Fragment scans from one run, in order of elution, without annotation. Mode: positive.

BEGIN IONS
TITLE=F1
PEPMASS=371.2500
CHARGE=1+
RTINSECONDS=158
172.1333 100
154.1227 94
353.2463 83
186.1490 78
95.0856 63
198.1488 63
81.0700 57
184.1333 56
86.0965 55
93.0699 53
67.0545 51
109.1013 49
200.1643 48
158.1175 47
83.0856 42
354.2656 42
125.0961 42
99.0804 42
84.0445 41
107.0855 41
69.0702 41
182.1174 40
340.2132 40
210.1491 39
71.0858 39
100.1121 38
199.1435 38
84.0808 37
97.1012 36
168.1381 36
79.0545 35
60.0448 34
228.1596 34
121.1012 33
70.0654 32
291.1923 31
END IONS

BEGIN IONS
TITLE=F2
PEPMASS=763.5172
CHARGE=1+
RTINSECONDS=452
101.0710 100
59.0608 39
60.0448 11
102.0741 1
END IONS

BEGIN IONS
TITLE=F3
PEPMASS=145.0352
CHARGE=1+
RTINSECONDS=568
84.9598 100
122.0192 60
102.9703 24
120.9809 10
121.9662 9
99.0441 5
97.0076 4
56.9652 4
118.9672 3
85.0286 3
85.9633 2
100.1121 2
62.9294 2
127.0388 1
125.9861 1
104.0088 1
103.9556 1
138.9913 1
116.9720 1
71.0494 1
135.0079 1
145.0357 1
END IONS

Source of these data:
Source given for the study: environmental samples
MS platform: Q Exactive
Preparation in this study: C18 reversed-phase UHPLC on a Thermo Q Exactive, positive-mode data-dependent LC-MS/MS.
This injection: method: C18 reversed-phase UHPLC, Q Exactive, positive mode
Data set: EMP 500 Metabolomics
